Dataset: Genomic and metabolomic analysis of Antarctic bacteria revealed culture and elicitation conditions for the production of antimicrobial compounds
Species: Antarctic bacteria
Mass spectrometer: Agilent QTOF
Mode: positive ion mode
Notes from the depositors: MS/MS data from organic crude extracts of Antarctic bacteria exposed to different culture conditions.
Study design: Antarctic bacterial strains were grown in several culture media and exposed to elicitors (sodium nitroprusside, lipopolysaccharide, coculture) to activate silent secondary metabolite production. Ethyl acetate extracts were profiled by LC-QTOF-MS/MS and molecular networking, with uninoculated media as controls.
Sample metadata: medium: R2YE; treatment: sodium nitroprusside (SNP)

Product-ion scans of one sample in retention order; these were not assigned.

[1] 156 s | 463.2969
```
85.0902 (rel. 2);
86.0832 (rel. 6);
89.0502 (rel. 12);
107.9552 (rel. 2);
133.0780 (rel. 3);
149.1215 (rel. 1);
164.0782 (rel. 4);
199.0786 (rel. 5);
230.1096 (rel. 2);
263.0360 (rel. 4);
336.3884 (rel. 1);
337.0588 (rel. 12);
421.1794 (rel. 7);
422.1935 (rel. 1);
435.3109 (rel. 3);
442.0632 (rel. 4);
447.2076 (rel. 1);
448.1679 (rel. 2);
463.2951 (rel. 100)
```

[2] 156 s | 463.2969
```
57.0603 (rel. 16);
68.0118 (rel. 9);
69.0171 (rel. 16);
69.0627 (rel. 17);
85.0908 (rel. 16);
86.0849 (rel. 10);
89.0410 (rel. 22);
98.0206 (rel. 21);
111.0304 (rel. 40);
124.0616 (rel. 20);
127.0273 (rel. 21);
130.0936 (rel. 12);
147.1033 (rel. 8);
156.0750 (rel. 10);
170.9270 (rel. 21);
199.0790 (rel. 7);
300.2615 (rel. 6);
303.1188 (rel. 12);
337.0573 (rel. 4);
337.1554 (rel. 19);
361.1694 (rel. 8);
406.2188 (rel. 13);
436.2777 (rel. 6);
448.2693 (rel. 16);
463.2904 (rel. 100)
```

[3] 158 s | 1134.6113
```
387.2645 (rel. 2);
415.2969 (rel. 3);
926.2092 (rel. 1);
1018.4905 (rel. 2);
1038.2767 (rel. 1);
1090.6317 (rel. 1);
1095.6331 (rel. 2);
1103.3394 (rel. 1);
1116.6077 (rel. 3);
1127.1927 (rel. 1);
1127.9546 (rel. 1);
1128.1217 (rel. 1);
1129.4576 (rel. 1);
1134.6270 (rel. 100)
```

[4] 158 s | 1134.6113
```
259.1835 (rel. 2);
301.1484 (rel. 1);
313.2756 (rel. 3);
369.2610 (rel. 3);
370.2579 (rel. 2);
387.2702 (rel. 2);
388.2698 (rel. 1);
756.5482 (rel. 1);
898.5909 (rel. 1);
899.0694 (rel. 2);
912.6005 (rel. 1);
912.8441 (rel. 1);
926.6735 (rel. 2);
935.6304 (rel. 1);
949.5478 (rel. 1);
975.4997 (rel. 2);
1063.6613 (rel. 1);
1090.6167 (rel. 2);
1116.5830 (rel. 2);
1116.6389 (rel. 1);
1117.4969 (rel. 1);
1134.6188 (rel. 100)
```

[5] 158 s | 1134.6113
```
200.1592 (rel. 2);
208.2116 (rel. 2);
225.2303 (rel. 3);
256.1238 (rel. 2);
314.2755 (rel. 1);
391.8072 (rel. 2);
451.2619 (rel. 1);
513.3079 (rel. 4);
551.5101 (rel. 2);
685.4521 (rel. 2);
723.4899 (rel. 1);
746.6732 (rel. 1);
755.5241 (rel. 1);
763.0925 (rel. 5);
778.5355 (rel. 1);
871.5457 (rel. 2);
898.5949 (rel. 2);
898.6465 (rel. 2);
899.6111 (rel. 5);
926.6699 (rel. 1);
1052.1782 (rel. 2);
1090.6342 (rel. 3);
1090.6807 (rel. 1);
1091.6067 (rel. 2);
1091.6407 (rel. 3);
1107.5322 (rel. 2);
1116.6112 (rel. 7);
1117.5945 (rel. 6);
1117.6703 (rel. 1);
1129.2821 (rel. 1);
1134.6176 (rel. 100)
```

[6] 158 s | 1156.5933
```
140.8826 (rel. 1);
413.4666 (rel. 1);
790.5061 (rel. 1);
1112.5897 (rel. 6);
1138.4174 (rel. 1);
1151.5167 (rel. 2);
1154.8152 (rel. 2);
1156.6042 (rel. 100)
```

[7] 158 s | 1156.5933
```
389.2755 (rel. 1);
530.5436 (rel. 3);
1017.3314 (rel. 8);
1109.4087 (rel. 2);
1126.6472 (rel. 2);
1127.0186 (rel. 1);
1150.5186 (rel. 1);
1150.6522 (rel. 1);
1153.2178 (rel. 2);
1156.6019 (rel. 100)
```

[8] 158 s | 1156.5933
```
241.1928 (rel. 8);
335.0877 (rel. 7);
518.3808 (rel. 3);
582.2159 (rel. 9);
590.2133 (rel. 7);
652.2904 (rel. 4);
815.4185 (rel. 8);
908.6144 (rel. 2);
909.9202 (rel. 8);
934.5850 (rel. 7);
948.8134 (rel. 1);
955.8462 (rel. 2);
1013.5515 (rel. 2);
1072.6562 (rel. 1);
1112.6029 (rel. 5);
1124.5958 (rel. 4);
1139.8232 (rel. 9);
1141.6903 (rel. 12);
1156.5967 (rel. 100)
```

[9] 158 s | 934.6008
```
934.6129 (rel. 100)
```

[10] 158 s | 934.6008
```
906.6041 (rel. 1);
934.6134 (rel. 100)
```

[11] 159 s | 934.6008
```
78.0281 (rel. 1);
137.1531 (rel. 1);
928.6398 (rel. 1);
934.6118 (rel. 100)
```

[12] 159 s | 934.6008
```
178.1174 (rel. 83);
483.3305 (rel. 67);
549.3024 (rel. 100);
689.4942 (rel. 84);
737.5346 (rel. 59);
746.6337 (rel. 70);
917.0391 (rel. 64);
920.1705 (rel. 60)
```

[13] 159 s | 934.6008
```
166.1519 (rel. 1);
427.0396 (rel. 1);
531.3472 (rel. 1);
618.3829 (rel. 2);
645.4061 (rel. 1);
692.4761 (rel. 1);
710.4440 (rel. 1);
793.5176 (rel. 1);
794.5144 (rel. 1);
823.5472 (rel. 1);
892.1480 (rel. 1);
894.4744 (rel. 1);
907.6163 (rel. 1);
929.0302 (rel. 1);
934.6132 (rel. 100)
```

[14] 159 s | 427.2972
```
83.0489 (rel. 13);
116.0686 (rel. 4);
129.0556 (rel. 3);
158.9583 (rel. 4);
203.0700 (rel. 4);
271.1689 (rel. 3);
411.1761 (rel. 4);
411.3115 (rel. 10);
412.8893 (rel. 1);
415.0350 (rel. 4);
416.0392 (rel. 3);
427.3028 (rel. 100)
```

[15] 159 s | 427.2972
```
67.0504 (rel. 1);
71.0840 (rel. 11);
73.0461 (rel. 4);
120.0863 (rel. 5);
121.0603 (rel. 5);
129.0502 (rel. 9);
165.0884 (rel. 4);
173.1687 (rel. 3);
177.1037 (rel. 3);
237.1758 (rel. 5);
271.1543 (rel. 7);
272.1612 (rel. 4);
279.1065 (rel. 2);
305.2437 (rel. 4);
324.3250 (rel. 2);
330.1996 (rel. 3);
381.1385 (rel. 4);
411.2613 (rel. 3);
411.3096 (rel. 5);
427.2982 (rel. 100)
```

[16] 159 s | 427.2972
```
57.0707 (rel. 38);
71.0828 (rel. 100);
73.0437 (rel. 64);
83.0816 (rel. 49);
85.1005 (rel. 73);
121.0648 (rel. 76);
131.0529 (rel. 44);
137.0030 (rel. 52);
190.0308 (rel. 54);
261.2268 (rel. 51)
```

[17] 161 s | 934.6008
```
458.7924 (rel. 1);
930.2682 (rel. 1);
930.4016 (rel. 1);
934.6127 (rel. 100)
```

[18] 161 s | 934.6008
```
87.0406 (rel. 1);
117.0916 (rel. 1);
157.8396 (rel. 1);
300.2669 (rel. 1);
303.9149 (rel. 1);
394.2005 (rel. 1);
405.2878 (rel. 1);
533.3848 (rel. 2);
546.0019 (rel. 1);
671.1752 (rel. 3);
722.5226 (rel. 1);
741.4375 (rel. 1);
767.4621 (rel. 1);
902.3644 (rel. 1);
934.6097 (rel. 100)
```

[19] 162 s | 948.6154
```
254.7563 (rel. 1);
948.6293 (rel. 100)
```

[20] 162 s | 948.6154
```
157.0216 (rel. 1);
948.6292 (rel. 100)
```

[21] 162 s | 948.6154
```
89.0594 (rel. 1);
235.0992 (rel. 1);
404.2652 (rel. 1);
736.4948 (rel. 1);
920.6210 (rel. 1);
948.6277 (rel. 100)
```

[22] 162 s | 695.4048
```
140.0646 (rel. 3);
261.1294 (rel. 2);
262.1753 (rel. 2);
373.3384 (rel. 1);
409.3006 (rel. 2);
510.2408 (rel. 3);
639.3528 (rel. 5);
687.5286 (rel. 7);
688.9703 (rel. 5);
695.4114 (rel. 100)
```

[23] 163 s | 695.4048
```
59.0472 (rel. 13);
59.0600 (rel. 34);
61.0577 (rel. 4);
111.0472 (rel. 7);
147.0688 (rel. 11);
198.0277 (rel. 10);
223.0574 (rel. 7);
267.2611 (rel. 7);
296.2901 (rel. 5);
314.1883 (rel. 5);
316.1584 (rel. 5);
317.1677 (rel. 5);
326.2031 (rel. 4);
402.1387 (rel. 9);
402.9806 (rel. 10);
417.2230 (rel. 8);
449.2443 (rel. 7);
481.2986 (rel. 8);
494.2088 (rel. 6);
521.2768 (rel. 6);
543.1614 (rel. 3);
566.4389 (rel. 5);
572.4908 (rel. 2);
573.4296 (rel. 15);
597.3015 (rel. 10);
598.2933 (rel. 3);
610.3036 (rel. 4);
612.3285 (rel. 10);
633.3033 (rel. 10);
639.3604 (rel. 4);
640.3569 (rel. 10);
678.4179 (rel. 3);
692.7042 (rel. 5);
695.4117 (rel. 100)
```

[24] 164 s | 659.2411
```
330.7414 (rel. 1);
415.2195 (rel. 1);
526.1868 (rel. 1);
528.3149 (rel. 1);
556.8163 (rel. 1);
572.2550 (rel. 1);
659.2496 (rel. 100)
```

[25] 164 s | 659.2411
```
89.0593 (rel. 11);
203.2343 (rel. 14);
308.3014 (rel. 11);
325.1027 (rel. 9);
359.1875 (rel. 18);
437.1909 (rel. 10);
475.4793 (rel. 8);
483.6961 (rel. 7);
493.1986 (rel. 100);
494.2005 (rel. 27);
494.2253 (rel. 17);
495.1980 (rel. 52);
525.1886 (rel. 23);
526.1749 (rel. 19);
645.1987 (rel. 16);
655.3971 (rel. 7)
```

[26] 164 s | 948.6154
```
106.9163 (rel. 2);
217.2745 (rel. 1);
233.8285 (rel. 1);
485.3808 (rel. 1);
560.2361 (rel. 2);
828.5068 (rel. 1);
948.6246 (rel. 100)
```

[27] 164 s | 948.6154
```
379.7597 (rel. 1);
404.3145 (rel. 1);
514.8088 (rel. 1);
516.1041 (rel. 1);
725.4623 (rel. 1);
739.4716 (rel. 3);
785.1286 (rel. 1);
932.5747 (rel. 1);
943.9396 (rel. 1);
948.6283 (rel. 100)
```

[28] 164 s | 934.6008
```
934.6130 (rel. 100)
```

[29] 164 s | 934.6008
```
934.6135 (rel. 100)
```

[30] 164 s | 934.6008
```
59.0492 (rel. 1);
906.6063 (rel. 1);
906.6335 (rel. 1);
934.6128 (rel. 100)
```
